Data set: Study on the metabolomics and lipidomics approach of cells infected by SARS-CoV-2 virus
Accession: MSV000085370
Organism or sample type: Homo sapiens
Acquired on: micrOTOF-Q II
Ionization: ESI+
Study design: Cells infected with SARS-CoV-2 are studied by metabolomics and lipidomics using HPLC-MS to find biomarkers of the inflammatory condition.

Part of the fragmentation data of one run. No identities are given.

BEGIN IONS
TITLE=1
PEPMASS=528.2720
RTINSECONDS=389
110.073 100
120.039 7
132.104 12
251.147 8
346.004 7
353.687 6
397.190 10
406.187 14
437.226 12
453.180 7
END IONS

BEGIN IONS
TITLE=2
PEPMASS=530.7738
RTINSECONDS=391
110.070 100
132.101 14
316.129 7
397.177 9
399.696 7
406.174 8
408.709 7
437.247 10
442.226 8
464.716 7
END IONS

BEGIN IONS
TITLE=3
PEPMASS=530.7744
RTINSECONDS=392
95.055 11
110.069 100
111.077 12
124.083 7
132.096 27
279.126 7
381.202 8
399.180 9
406.187 9
437.223 25
END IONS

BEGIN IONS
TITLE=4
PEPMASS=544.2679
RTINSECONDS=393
110.068 90
129.098 70
301.209 51
343.999 55
360.658 55
378.672 100
399.671 66
404.176 60
414.186 60
422.184 60
END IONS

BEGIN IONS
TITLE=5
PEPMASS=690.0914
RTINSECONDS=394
110.060 42
111.056 33
120.077 34
129.094 34
305.157 54
320.136 30
500.780 38
580.274 60
620.654 31
647.024 100
END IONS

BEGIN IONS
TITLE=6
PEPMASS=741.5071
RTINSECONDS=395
110.076 42
115.086 29
120.075 80
338.178 28
343.203 41
378.697 28
451.264 46
538.293 100
685.357 93
686.365 46
END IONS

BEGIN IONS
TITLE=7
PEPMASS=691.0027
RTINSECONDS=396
99.088 64
110.065 44
388.305 44
498.223 43
533.024 48
643.690 43
646.997 100
648.029 42
649.025 67
662.352 73
END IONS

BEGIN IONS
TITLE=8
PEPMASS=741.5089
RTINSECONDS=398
102.051 20
110.076 41
120.082 68
129.093 23
315.077 21
378.706 23
452.228 24
538.295 100
685.371 59
686.363 23
END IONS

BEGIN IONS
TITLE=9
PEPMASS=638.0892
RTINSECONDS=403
114.052 4
120.101 5
132.061 14
160.057 4
293.098 100
294.094 14
295.090 5
451.256 4
538.315 5
539.299 6
END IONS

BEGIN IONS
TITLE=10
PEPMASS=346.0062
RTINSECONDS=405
95.060 14
99.086 15
112.095 75
113.101 11
258.031 22
259.040 13
263.177 11
292.234 9
302.024 100
303.029 21
END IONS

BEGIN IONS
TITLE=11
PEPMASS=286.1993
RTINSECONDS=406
92.912 8
102.030 22
203.771 7
286.200 100
END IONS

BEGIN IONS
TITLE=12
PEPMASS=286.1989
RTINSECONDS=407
78.949 6
95.073 5
117.053 26
118.873 5
143.064 16
146.094 26
286.202 100
END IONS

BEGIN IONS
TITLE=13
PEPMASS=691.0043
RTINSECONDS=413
101.069 28
120.075 32
293.088 51
346.008 100
347.016 33
367.983 33
585.031 34
595.358 27
647.020 58
648.060 31
END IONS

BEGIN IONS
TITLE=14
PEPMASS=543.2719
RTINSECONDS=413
119.080 19
267.207 12
295.200 37
296.203 15
313.219 55
314.220 11
331.223 100
332.225 23
347.204 16
367.249 12
END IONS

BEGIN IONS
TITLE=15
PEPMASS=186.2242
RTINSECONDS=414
128.142 5
130.157 100
131.162 11
186.225 23
END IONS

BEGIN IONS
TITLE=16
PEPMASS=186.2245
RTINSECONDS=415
128.139 12
130.157 100
131.161 9
186.224 22
END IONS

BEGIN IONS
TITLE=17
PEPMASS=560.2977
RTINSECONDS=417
105.065 40
301.207 21
311.197 19
313.222 66
331.225 100
332.226 21
346.007 45
347.219 60
348.214 32
349.227 32
END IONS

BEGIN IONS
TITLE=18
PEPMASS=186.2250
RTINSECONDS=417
128.144 6
130.157 100
131.160 11
186.225 18
END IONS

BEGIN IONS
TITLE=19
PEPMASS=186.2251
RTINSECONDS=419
128.141 7
130.158 100
131.160 13
132.164 2
186.225 25
END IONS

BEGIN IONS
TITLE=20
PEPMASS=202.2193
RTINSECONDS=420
98.097 14
100.106 91
111.036 12
128.142 13
142.153 100
143.169 25
147.827 4
END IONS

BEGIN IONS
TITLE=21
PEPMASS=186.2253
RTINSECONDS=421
128.141 6
130.159 100
131.159 11
186.222 25
END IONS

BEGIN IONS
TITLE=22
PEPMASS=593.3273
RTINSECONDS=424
271.140 7
283.128 4
285.177 5
343.165 39
344.172 38
345.175 29
346.174 5
468.244 14
591.315 17
593.334 100
END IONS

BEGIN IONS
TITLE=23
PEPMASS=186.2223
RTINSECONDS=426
99.059 5
128.140 6
130.156 100
131.083 2
131.162 28
186.223 58
END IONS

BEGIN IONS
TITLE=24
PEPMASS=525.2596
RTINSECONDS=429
95.007 10
105.062 12
295.206 12
301.217 78
302.216 15
313.213 45
319.229 27
331.228 100
332.230 46
349.233 39
END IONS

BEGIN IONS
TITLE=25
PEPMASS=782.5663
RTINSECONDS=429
95.056 13
120.078 18
286.143 14
289.023 13
329.930 13
370.014 16
411.222 12
465.131 13
740.369 14
782.566 100
END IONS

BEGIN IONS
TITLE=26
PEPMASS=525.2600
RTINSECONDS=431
105.065 18
295.204 14
297.218 14
301.215 42
302.221 13
313.215 39
319.217 13
331.223 100
332.226 15
349.237 40
END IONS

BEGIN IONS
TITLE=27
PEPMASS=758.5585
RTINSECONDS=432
165.798 22
231.133 23
293.106 34
315.077 100
316.081 29
331.107 24
344.207 23
346.004 37
347.017 29
483.028 22
END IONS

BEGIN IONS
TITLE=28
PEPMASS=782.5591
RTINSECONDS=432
121.072 11
135.058 11
184.063 13
304.175 11
372.994 10
400.853 9
406.066 12
439.195 10
565.268 11
782.554 100
END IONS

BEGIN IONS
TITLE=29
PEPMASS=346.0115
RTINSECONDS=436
97.073 22
98.075 16
99.085 11
112.098 55
114.927 8
258.031 33
272.220 8
302.015 100
303.024 16
326.253 12
END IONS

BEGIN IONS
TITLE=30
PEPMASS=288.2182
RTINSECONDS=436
106.951 100
155.035 72
178.181 15
244.027 22
253.063 91
269.192 72
276.862 24
286.275 74
END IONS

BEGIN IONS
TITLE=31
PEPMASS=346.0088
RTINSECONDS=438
97.062 9
99.087 10
111.045 7
112.096 32
113.102 24
132.996 6
258.026 14
291.194 6
302.020 100
303.027 8
END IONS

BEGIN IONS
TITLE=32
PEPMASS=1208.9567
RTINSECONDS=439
110.074 43
120.079 100
121.082 27
129.104 61
136.072 75
138.052 26
284.131 36
293.101 29
363.203 28
656.323 31
END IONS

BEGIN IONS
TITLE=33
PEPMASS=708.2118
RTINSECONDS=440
112.095 11
258.028 3
302.019 16
344.009 5
346.012 100
347.014 17
349.021 3
363.217 4
647.035 9
691.004 6
END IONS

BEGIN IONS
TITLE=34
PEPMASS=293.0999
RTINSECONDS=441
98.080 16
101.042 22
102.049 27
112.019 13
114.056 44
116.070 16
132.061 100
133.070 16
139.982 14
160.059 93
END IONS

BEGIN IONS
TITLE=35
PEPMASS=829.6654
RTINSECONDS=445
103.049 53
129.109 100
272.161 56
277.125 62
296.193 51
328.216 74
343.202 55
344.225 52
363.163 52
683.022 56
END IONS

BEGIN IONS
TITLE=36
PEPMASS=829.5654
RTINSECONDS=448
120.079 80
129.090 100
130.087 44
258.158 63
272.181 46
288.128 45
296.153 46
357.763 58
396.228 58
729.497 48
END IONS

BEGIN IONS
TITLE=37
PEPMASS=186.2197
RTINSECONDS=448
89.123 3
108.100 9
128.140 15
130.156 100
131.162 38
132.160 9
186.223 52
END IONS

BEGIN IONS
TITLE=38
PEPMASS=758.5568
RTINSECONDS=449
124.996 8
184.091 5
315.081 26
346.009 15
347.014 5
381.993 7
394.695 4
474.242 5
481.257 7
758.565 100
END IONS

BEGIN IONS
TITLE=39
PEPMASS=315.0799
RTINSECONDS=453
97.022 3
106.062 4
117.069 3
182.038 3
231.964 3
254.116 1
287.113 4
299.176 2
313.323 1
315.079 100
END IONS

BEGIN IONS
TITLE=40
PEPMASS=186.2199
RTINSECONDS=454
99.067 15
130.158 100
131.158 28
186.217 71
END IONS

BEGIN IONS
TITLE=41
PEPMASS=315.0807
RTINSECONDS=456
85.019 7
102.090 4
193.213 3
255.149 4
287.135 10
288.123 4
297.135 3
299.237 3
302.041 3
315.079 100
END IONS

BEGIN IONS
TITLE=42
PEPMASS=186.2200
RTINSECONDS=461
99.059 36
101.034 16
111.071 15
126.954 7
127.077 15
128.159 21
130.157 100
130.900 12
131.160 30
131.875 9
END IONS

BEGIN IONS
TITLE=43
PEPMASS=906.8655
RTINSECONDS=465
102.049 30
110.071 100
120.076 80
129.100 92
130.078 53
281.202 29
293.102 32
366.144 56
603.335 40
657.241 37
END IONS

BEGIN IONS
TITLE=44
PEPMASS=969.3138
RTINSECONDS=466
110.071 49
120.078 34
126.055 14
129.099 100
136.068 16
274.089 11
284.157 12
366.140 19
657.216 12
697.404 13
END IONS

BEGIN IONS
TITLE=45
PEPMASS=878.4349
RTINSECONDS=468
102.046 31
110.069 69
120.073 64
129.099 100
130.098 48
136.081 34
138.051 78
274.091 45
366.138 45
527.228 35
END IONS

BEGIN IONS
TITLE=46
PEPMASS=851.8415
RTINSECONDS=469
103.052 16
110.072 51
115.050 12
120.082 46
129.099 100
265.134 12
366.141 12
369.185 11
382.233 10
482.245 10
END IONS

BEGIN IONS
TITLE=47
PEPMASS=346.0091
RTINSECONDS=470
97.072 35
99.089 24
102.972 14
111.087 28
112.098 95
114.962 17
133.994 12
258.031 18
302.023 100
303.028 13
END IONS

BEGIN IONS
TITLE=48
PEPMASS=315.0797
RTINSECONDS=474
104.940 3
107.133 4
124.105 4
155.146 6
232.059 3
257.168 11
278.216 3
287.160 3
299.090 5
315.082 100
END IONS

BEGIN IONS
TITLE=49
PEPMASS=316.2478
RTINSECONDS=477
117.061 57
145.098 39
162.133 37
203.132 51
257.076 100
270.107 58
281.179 56
282.248 34
297.124 61
300.109 41
END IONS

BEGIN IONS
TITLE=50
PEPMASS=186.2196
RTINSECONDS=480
106.910 10
107.079 18
130.159 100
131.157 19
186.223 72
END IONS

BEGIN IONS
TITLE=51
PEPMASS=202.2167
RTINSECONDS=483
90.098 21
100.105 54
112.070 35
142.156 100
143.158 56
END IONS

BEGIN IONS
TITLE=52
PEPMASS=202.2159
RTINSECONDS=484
100.104 59
101.112 21
129.073 16
130.151 17
142.159 100
146.147 10
158.109 11
END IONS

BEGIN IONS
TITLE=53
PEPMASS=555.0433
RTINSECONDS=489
112.016 25
125.004 27
139.031 21
277.039 40
278.044 24
324.054 100
352.054 20
368.044 66
396.036 27
413.255 29
END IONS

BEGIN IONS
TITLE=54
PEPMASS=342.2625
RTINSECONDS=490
95.077 3
113.103 5
281.172 3
282.042 3
283.199 12
300.026 4
325.259 11
326.267 4
340.244 3
342.263 100
END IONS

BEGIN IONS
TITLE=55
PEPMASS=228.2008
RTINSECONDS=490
93.062 28
95.078 98
96.086 20
105.066 21
109.099 100
110.110 21
111.108 26
119.084 21
119.978 22
121.096 22
END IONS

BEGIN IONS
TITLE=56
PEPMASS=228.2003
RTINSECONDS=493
81.959 12
91.048 18
95.080 96
96.083 15
109.096 100
110.107 11
111.077 10
117.976 10
123.115 8
151.175 10
END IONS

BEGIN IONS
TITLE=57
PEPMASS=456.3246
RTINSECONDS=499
135.118 23
277.211 69
302.005 23
330.158 32
351.131 25
351.259 23
373.228 31
379.239 100
380.245 22
425.175 22
END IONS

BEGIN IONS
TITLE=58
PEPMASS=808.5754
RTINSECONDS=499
264.987 28
309.174 26
316.089 27
434.767 30
457.106 34
515.257 27
527.335 32
637.875 26
712.980 85
808.576 100
END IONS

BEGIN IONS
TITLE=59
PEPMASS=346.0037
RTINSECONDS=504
101.973 9
111.090 19
112.097 70
113.100 19
114.931 12
256.048 10
258.032 15
285.218 13
302.023 100
344.274 41
END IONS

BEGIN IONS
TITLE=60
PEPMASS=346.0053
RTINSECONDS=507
97.066 16
111.092 12
112.096 48
258.030 8
285.208 20
302.020 84
303.021 14
304.017 8
325.247 7
344.277 100
END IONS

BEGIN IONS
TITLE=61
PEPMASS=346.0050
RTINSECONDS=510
97.072 37
100.951 7
111.094 10
112.099 49
139.108 6
141.986 7
156.998 6
285.210 13
302.021 78
344.277 100
END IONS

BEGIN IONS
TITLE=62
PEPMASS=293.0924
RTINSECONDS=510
103.914 18
113.962 10
114.049 30
114.109 21
114.962 8
132.061 100
160.064 22
276.224 15
END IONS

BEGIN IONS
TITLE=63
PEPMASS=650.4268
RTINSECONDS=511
98.980 4
124.992 5
184.062 4
302.016 4
333.107 4
345.993 5
367.991 5
534.197 4
612.266 4
650.433 100
END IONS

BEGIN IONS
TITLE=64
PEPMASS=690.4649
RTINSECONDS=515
102.943 4
104.101 8
112.093 7
125.011 14
184.077 9
324.008 6
346.002 10
514.210 4
549.480 5
690.465 100
END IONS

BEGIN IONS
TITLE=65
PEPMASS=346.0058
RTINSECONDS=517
97.068 22
98.977 15
99.089 27
111.088 12
112.103 61
172.029 16
258.034 18
302.015 100
344.268 37
346.011 14
END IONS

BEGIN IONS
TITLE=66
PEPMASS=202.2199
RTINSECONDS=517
100.108 26
101.004 9
104.040 17
121.990 10
128.143 21
142.156 100
146.155 17
184.216 23
END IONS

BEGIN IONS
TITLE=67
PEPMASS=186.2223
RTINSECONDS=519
128.133 39
130.159 100
131.161 48
END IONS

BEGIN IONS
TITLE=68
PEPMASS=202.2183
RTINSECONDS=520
100.114 22
101.112 9
128.138 25
134.081 4
142.157 100
144.158 7
146.151 20
END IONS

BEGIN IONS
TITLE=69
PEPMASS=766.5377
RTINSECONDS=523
346.009 5
623.502 100
624.498 52
625.516 86
626.519 20
627.529 74
628.535 26
629.542 6
758.590 6
764.506 11
END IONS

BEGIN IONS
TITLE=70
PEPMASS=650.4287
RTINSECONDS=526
104.134 4
184.075 7
278.263 5
335.246 5
477.334 6
507.421 7
566.405 6
617.382 7
630.415 5
650.437 100
END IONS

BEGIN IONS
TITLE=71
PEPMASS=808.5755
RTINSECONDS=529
389.054 17
396.303 63
397.303 19
459.316 15
572.992 17
603.368 15
639.261 14
711.990 17
713.473 22
808.572 100
END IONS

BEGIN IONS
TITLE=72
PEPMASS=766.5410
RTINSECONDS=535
109.098 8
341.306 7
623.502 94
623.745 5
624.504 41
625.514 100
626.517 34
627.528 65
628.545 24
764.516 11
END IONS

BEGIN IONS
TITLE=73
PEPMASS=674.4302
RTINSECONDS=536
86.088 7
125.003 11
126.014 6
184.070 16
389.967 6
501.345 9
533.399 7
535.426 13
615.389 6
674.438 100
END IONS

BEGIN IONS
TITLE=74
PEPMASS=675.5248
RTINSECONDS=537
104.107 17
124.997 29
184.076 20
482.295 6
532.402 10
535.421 21
657.421 8
658.452 21
672.460 8
675.518 100
END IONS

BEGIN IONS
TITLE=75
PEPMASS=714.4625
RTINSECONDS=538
98.984 6
184.076 5
376.383 4
571.455 8
572.466 6
575.504 53
576.510 26
577.512 14
712.441 7
714.471 100
END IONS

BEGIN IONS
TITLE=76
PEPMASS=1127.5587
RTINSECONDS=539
529.077 34
758.565 39
780.553 22
782.573 100
783.566 54
784.597 23
796.526 20
804.526 25
1125.539 51
1127.572 51
END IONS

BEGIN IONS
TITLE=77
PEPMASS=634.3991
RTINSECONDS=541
124.996 13
184.074 10
345.013 4
346.017 5
347.013 4
492.377 4
493.389 8
495.400 11
520.881 4
634.405 100
END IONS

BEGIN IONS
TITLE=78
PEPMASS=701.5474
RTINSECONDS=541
98.057 9
98.983 9
104.105 25
124.996 54
184.077 31
322.989 10
558.418 10
616.364 12
699.531 16
701.558 100
END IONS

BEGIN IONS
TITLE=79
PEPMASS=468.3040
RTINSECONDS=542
98.978 50
104.107 74
105.100 24
387.026 18
389.974 24
397.269 22
413.283 18
417.312 27
450.297 100
466.360 32
END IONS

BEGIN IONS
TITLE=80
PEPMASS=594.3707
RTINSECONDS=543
104.103 10
108.858 5
125.011 12
289.916 4
346.175 4
348.244 5
516.179 6
535.240 7
542.195 5
594.364 100
END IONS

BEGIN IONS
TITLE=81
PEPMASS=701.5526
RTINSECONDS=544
98.980 17
124.999 24
184.068 28
559.427 12
561.490 12
643.010 11
681.425 12
698.455 13
699.542 21
701.549 100
END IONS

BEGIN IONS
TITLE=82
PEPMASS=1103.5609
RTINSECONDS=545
184.065 13
529.082 28
603.533 10
758.559 100
759.576 52
760.553 11
780.540 12
781.539 22
804.536 14
1103.575 55
END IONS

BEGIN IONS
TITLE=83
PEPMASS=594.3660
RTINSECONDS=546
86.093 6
99.044 5
113.057 6
184.073 4
302.026 5
302.310 5
360.966 5
402.862 4
548.542 5
594.372 100
END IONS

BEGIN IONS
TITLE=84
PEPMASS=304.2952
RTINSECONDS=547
91.045 100
109.069 22
202.862 6
258.139 17
264.039 10
286.891 8
302.006 8
302.720 13
END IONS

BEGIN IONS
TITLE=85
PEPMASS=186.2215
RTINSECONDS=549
130.161 100
131.162 13
132.966 6
186.219 35
END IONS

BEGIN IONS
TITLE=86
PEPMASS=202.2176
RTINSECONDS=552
100.108 60
101.104 7
142.157 100
151.001 4
200.224 11
END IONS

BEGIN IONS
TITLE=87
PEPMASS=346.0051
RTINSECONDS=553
99.086 22
112.101 45
113.100 29
114.972 12
165.184 13
258.026 36
264.161 16
302.020 100
303.010 21
346.008 19
END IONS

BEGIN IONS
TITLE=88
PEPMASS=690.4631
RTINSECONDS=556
124.993 4
505.988 2
549.490 7
550.483 4
590.383 2
627.385 2
660.439 2
673.458 2
688.427 2
690.466 100
END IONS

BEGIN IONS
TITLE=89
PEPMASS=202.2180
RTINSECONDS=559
100.105 62
101.117 13
142.156 100
143.023 11
143.164 23
146.150 41
END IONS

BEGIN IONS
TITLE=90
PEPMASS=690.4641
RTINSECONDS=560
86.085 2
111.129 2
124.998 8
132.067 2
346.007 2
549.474 5
550.487 2
621.306 2
688.520 2
690.467 100
END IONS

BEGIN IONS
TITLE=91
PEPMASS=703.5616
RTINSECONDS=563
104.122 6
125.000 41
139.111 7
184.078 24
303.051 7
311.251 7
364.398 6
683.531 9
701.556 40
703.572 100
END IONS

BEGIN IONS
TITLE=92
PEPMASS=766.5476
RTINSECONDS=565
91.051 8
105.071 7
623.502 57
624.501 35
625.508 100
626.526 49
627.530 93
628.539 29
629.535 18
758.583 8
END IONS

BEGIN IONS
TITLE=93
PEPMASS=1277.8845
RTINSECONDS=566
104.105 18
502.322 12
520.337 100
521.341 26
522.343 6
758.565 80
759.578 38
760.572 15
780.539 8
1277.899 44
END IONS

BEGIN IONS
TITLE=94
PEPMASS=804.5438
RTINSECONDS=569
125.002 16
184.067 9
396.297 9
594.112 8
599.512 8
621.474 10
738.525 8
745.467 10
746.481 14
804.538 100
END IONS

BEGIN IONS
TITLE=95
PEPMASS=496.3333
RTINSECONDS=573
86.088 3
98.979 25
104.104 24
124.997 100
143.011 5
184.075 25
313.276 5
478.325 13
479.330 3
496.339 87
END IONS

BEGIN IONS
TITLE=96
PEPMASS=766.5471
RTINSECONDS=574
105.066 9
623.498 56
624.502 19
625.516 100
626.522 38
627.534 92
628.526 25
629.555 12
758.577 15
764.526 9
END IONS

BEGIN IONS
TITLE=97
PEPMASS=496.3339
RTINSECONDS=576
86.089 2
98.981 22
104.105 20
124.997 100
126.000 2
184.076 17
313.278 5
478.327 18
479.338 4
496.332 73
END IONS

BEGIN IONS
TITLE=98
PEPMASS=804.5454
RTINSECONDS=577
91.056 9
124.998 14
184.075 23
623.503 10
691.470 9
745.480 14
746.454 14
748.528 11
788.544 13
804.539 100
END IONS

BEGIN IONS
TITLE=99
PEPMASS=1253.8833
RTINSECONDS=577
184.076 5
496.336 100
497.344 22
758.573 67
759.569 36
760.573 7
780.542 6
781.552 4
782.549 4
1253.889 49
END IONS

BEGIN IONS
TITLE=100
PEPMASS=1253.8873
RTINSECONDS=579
104.107 10
184.073 10
478.323 6
496.339 100
497.341 24
498.347 4
758.567 65
759.569 30
760.567 7
1253.901 55
END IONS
